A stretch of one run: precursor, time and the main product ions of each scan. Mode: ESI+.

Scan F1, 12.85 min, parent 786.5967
strong (>30%): 184.0728 786.5988
medium (5-30%): 98.9844 125.0022 134.9984 146.9792 166.0681 185.0840 186.0750 242.9467 265.9571 288.9216 318.9990 382.8454 411.8969 468.2648 506.5088 572.8273 588.6878 591.7968 601.5194 730.4623

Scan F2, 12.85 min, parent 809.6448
strong (>30%): 184.0732
medium (5-30%): 104.1050 135.0030 146.9817 156.9884 184.0255 203.9094 218.9729 244.9812 264.2656 267.2700 286.9637 287.1652 339.1859 444.8564 521.8339 626.5746 663.3372 725.5533 748.5587 805.6532 807.6177

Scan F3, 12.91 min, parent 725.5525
strong (>30%): 542.4905 725.5548
medium (5-30%): 146.9803 419.2606 502.5009 543.4940 544.4993 666.4801 667.4920 684.4934
weak (<5%): 95.0871 135.0009 226.9516 311.3076 333.2559 438.9032 523.9000 564.5408 618.8385 664.5577 722.4995 722.7566

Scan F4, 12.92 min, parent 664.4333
strong (>30%): 664.4379
medium (5-30%): 107.0797 135.0018 184.0714 198.2203 264.2688 268.9613 304.9284 308.2671 319.1803 346.3117 396.9013 598.8670 599.8707 621.3809 647.5976 647.6306 648.6198 661.3601 661.5978 662.4629 662.9201

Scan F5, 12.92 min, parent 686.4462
strong (>30%): 150.1285 686.4462
medium (5-30%): 136.0085 184.0719 226.9307 353.9121 381.2933 382.3082 521.1371 540.5200 550.9077 559.9067 571.4706 616.8251 643.1640 644.0325 657.1673 667.4545 682.5728 682.8334 683.9416 684.5160

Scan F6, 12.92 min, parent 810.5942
strong (>30%): 184.0751
medium (5-30%): 98.9824 104.1122 117.0920 125.0006 146.9847 158.9595 166.0656 185.0718 218.9258 247.8507 366.1468 406.9799 473.3255 542.4960 604.5270 725.5447 802.4110 807.6327 808.4885 808.5818 810.5970

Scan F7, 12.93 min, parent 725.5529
strong (>30%): 542.4973 725.5632
medium (5-30%): 120.9648 146.9812 502.4995 520.5197 543.4976 666.4962 667.4998
weak (<5%): 145.9621 158.9765 164.1470 174.9521 292.1750 503.5129 544.5018 546.5351 608.5859 660.5894 692.0883 706.1805 710.4391

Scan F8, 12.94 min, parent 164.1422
strong (>30%): 134.0977 135.1047 164.1445
medium (5-30%): 98.9717 120.0806 121.0962 136.1079 148.1115 149.1242 150.1222 153.0799
weak (<5%): 68.8905 95.0766 138.0954 146.0992 149.8712 152.9642 162.1261

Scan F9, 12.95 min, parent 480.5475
strong (>30%): 480.5546
medium (5-30%): 105.0722 135.0000 135.1180 257.3043 260.8826 381.3328 477.3554 478.3358
weak (<5%): 136.0078 226.9598 229.2750 242.2862 243.9371 260.9630 270.3142 275.8989 294.2539 405.2882 435.2927 438.3500 478.3803

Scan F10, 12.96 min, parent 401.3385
strong (>30%): 99.0787 133.0977 142.0834 157.1050 161.1010 164.1190 167.0436 171.1481 175.1139 184.0762 186.1369 199.1512 227.1764 230.1739 252.1901 269.8858 276.2395 278.8854 286.1410 369.7550 383.3394 394.3409

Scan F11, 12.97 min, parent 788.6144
strong (>30%): 184.0744 788.6215
medium (5-30%): 125.0002 185.0759 216.9276 226.9455 260.1341 264.2688 378.9154 436.2274 447.8976 460.3409 462.2216 472.9113 506.2596 516.9190 540.9014 580.8981 582.8857 601.5169 605.5359 786.6129

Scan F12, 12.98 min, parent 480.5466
strong (>30%): 480.5510
medium (5-30%): 478.3343
weak (<5%): 120.9876 143.0823 158.9622 216.9194 219.9786 226.8801 229.0677 256.3091 257.3015 270.3113 271.3168 277.9460 308.2954 329.2466 369.2920 373.3687 400.3548 424.3090 442.2624 478.3938

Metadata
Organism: Actinomyces naeslundii
MS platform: maXis
Time: 24 h
Medium: SHI medium
Material: bacterial culture extract
Study: Actinomyces naeslundi oral isolate
Tags: oral bacteria lcms
Accession: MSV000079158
